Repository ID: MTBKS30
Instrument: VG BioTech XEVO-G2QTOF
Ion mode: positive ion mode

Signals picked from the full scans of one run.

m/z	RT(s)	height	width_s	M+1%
184.983	3	3.3e2	1	-
142.958	4	2.9e2	1	-
159.965	5	4.6e2	2	-
145.929	6	3.4e2	2	-
182.989	6	5.7e2	1	-
117.932	6	3.6e2	1	-
184.987	6	2.9e2	1	20
159.965	7	4.0e2	2	11
117.935	8	3.9e2	1	-
182.985	8	6.9e2	4	-
182.983	9	5.2e2	2	-
142.963	9	3.0e2	1	-
159.968	10	4.8e2	2	-
143.959	11	3.7e2	5	-
118.940	11	4.5e2	1	-
97.968	11	3.0e2	0	-
117.935	12	4.2e2	1	-
163.940	14	4.4e2	4	-
113.960	14	3.6e2	1	-
186.959	15	6.5e2	1	-
159.969	16	3.1e2	3	-
143.962	16	3.1e2	1	-
145.929	16	3.4e2	3	-
159.965	18	3.8e2	3	-
142.960	18	2.9e2	2	-
113.963	18	6.3e2	4	-
159.963	18	2.9e2	2	-
182.987	19	5.8e2	3	-
145.929	19	3.2e2	1	-
117.935	20	4.0e2	2	-
163.940	20	4.0e2	3	-
182.985	21	5.5e2	3	-
113.965	21	4.4e2	1	-
113.964	22	6.2e2	2	-
182.981	22	3.4e2	1	18
143.959	23	4.5e2	3	-
171.994	23	3.2e2	0	-
159.968	23	4.4e2	1	-
184.986	23	3.1e2	2	-
182.985	24	7.1e2	2	-
159.964	24	3.0e2	1	-
145.931	24	3.3e2	1	-
118.942	24	5.7e2	2	-
163.942	25	4.7e2	3	-
143.961	26	3.2e2	2	-
186.958	26	7.3e2	1	-
117.933	26	2.9e2	2	-
139.963	28	3.4e2	2	-
163.940	28	4.8e2	4	16
182.987	29	6.3e2	1	-
159.967	30	3.7e2	2	-
118.942	30	6.3e2	2	-
117.935	31	3.6e2	4	-
163.939	32	4.3e2	6	-
159.965	34	4.2e2	4	-
182.986	35	4.9e2	4	-
143.959	35	3.8e2	4	-
117.935	37	3.8e2	3	-
182.985	37	5.3e2	5	-
163.943	38	3.8e2	1	-
159.968	39	3.8e2	1	-
184.990	39	3.1e2	0	-
113.963	40	5.8e2	1	11
145.929	40	3.2e2	3	-
163.940	40	4.7e2	3	-
117.935	40	3.7e2	1	-
182.988	40	4.2e2	1	-
143.959	41	3.4e2	3	-
159.966	41	3.2e2	2	-
118.942	41	4.2e2	2	-
163.938	41	3.7e2	1	-
112.004	42	6.6e2	0	-
203.921	42	3.0e2	2	-
231.912	43	3.1e2	1	-
115.986	43	4.0e2	1	-
639.883	43	7.1e2	0	-
106.003	43	3.8e2	1	-
185.965	43	3.1e2	1	-
204.967	43	5.4e2	1	-
141.956	43	4.9e2	1	-
243.997	43	5.9e2	1	-
227.983	43	4.2e2	1	-
385.878	43	3.1e2	2	-
524.906	44	7.8e2	1	-
315.953	44	3.4e2	2	-
314.955	44	7.5e2	3	-
66.019	44	5.3e2	1	-
243.002	44	5.1e2	1	-
298.950	44	2.9e2	1	-
220.981	44	6.9e2	3	-
452.901	44	6.3e2	1	-
228.967	44	5.3e2	2	-
100.025	44	3.2e2	1	-
219.984	44	7.0e2	4	-
288.954	44	5.7e2	1	-
298.939	44	4.7e2	2	-
497.901	44	3.7e2	1	-
94.545	44	3.5e2	2	-
470.908	44	3.1e2	2	-
498.910	44	7.6e2	2	46
584.899	44	7.0e2	2	-
204.970	44	7.0e2	3	-
265.015	44	6.6e2	4	-
450.904	44	6.3e2	3	-
106.004	44	5.6e2	2	-
240.953	44	5.1e2	1	-
583.893	44	4.7e2	2	-
613.894	44	4.2e2	2	-
113.009	44	3.5e2	3	-
585.894	44	3.3e2	2	-
299.890	44	3.3e2	1	-
186.957	44	3.3e2	4	-
415.866	44	2.9e2	2	-
611.882	45	4.7e2	1	-
160.994	45	4.6e2	1	-
158.010	45	4.3e2	3	-
414.923	45	4.1e2	1	-
82.014	45	7.1e2	3	-
611.891	45	4.8e2	3	-
263.935	45	4.4e2	1	-
423.954	45	3.3e2	2	-
242.950	45	3.1e2	1	-
612.893	45	6.3e2	3	-
316.951	45	5.2e2	3	-
255.937	45	4.1e2	3	22
470.914	45	3.2e2	1	-
586.883	45	3.0e2	1	-
289.958	45	3.0e2	2	-
66.017	45	6.4e2	1	-
610.886	45	6.1e2	3	-
644.877	45	3.5e2	1	-
499.917	45	3.1e2	1	-
643.882	45	7.5e2	1	-
82.537	45	6.2e2	3	-
157.015	45	5.2e2	3	-
451.907	45	4.3e2	3	-
453.906	45	3.5e2	1	-
271.948	45	7.2e2	3	-
288.953	45	5.2e2	1	-
356.934	45	4.5e2	1	-
100.024	45	3.4e2	2	-
413.880	45	3.0e2	1	-
497.908	45	5.3e2	1	-
243.000	45	5.1e2	2	-
527.911	45	4.9e2	1	-
413.929	45	4.4e2	1	-
468.912	45	4.1e2	2	-
272.947	45	4.0e2	1	-
315.950	45	3.6e2	1	-
754.853	45	3.1e2	2	-
297.940	45	4.6e2	2	-
754.865	45	3.3e2	1	-
265.929	45	3.3e2	1	-
107.000	46	6.8e2	3	-
204.966	46	6.5e2	1	-
146.164	46	5.1e2	1	-
243.996	46	4.7e2	2	-
140.961	46	3.4e2	2	-
244.000	46	5.9e2	2	-
66.019	46	4.0e2	2	-
385.879	46	3.3e2	1	-
149.953	46	3.1e2	3	-
413.865	46	3.7e2	1	-
265.932	46	3.0e2	1	-
498.905	46	4.4e2	1	-
413.916	46	4.2e2	1	-
198.940	46	3.9e2	2	-
219.987	46	6.3e2	1	-
496.900	46	6.0e2	1	-
227.987	46	4.5e2	0	-
386.930	46	3.7e2	1	-
216.951	46	3.3e2	1	-
158.962	46	3.2e2	1	-
160.989	46	3.1e2	1	-
242.918	46	3.0e2	0	-
88.991	46	5.2e2	1	-
434.847	47	6.3e2	1	-
329.063	47	4.1e2	1	-
434.843	47	4.4e2	1	-
520.822	47	6.4e2	1	-
436.851	47	3.6e2	1	-
324.864	47	5.7e2	1	-
520.800	47	5.2e2	1	-
602.766	47	4.3e2	1	51
688.732	47	3.0e2	1	-
336.842	47	3.6e2	1	-
742.656	47	3.0e2	1	-
910.606	48	4.7e2	1	-
146.162	48	3.0e2	1	-
492.785	48	3.6e2	1	-
1246.433	48	2.9e2	1	-
740.678	48	5.3e2	1	-
742.675	48	4.6e2	1	-
658.714	48	4.9e2	1	-
712.644	48	5.8e2	1	-
1386.366	48	4.4e2	1	-
1005.535	48	5.7e2	1	-
1131.463	48	6.7e2	0	70
1258.394	48	5.0e2	0	-
293.853	48	4.0e2	2	-
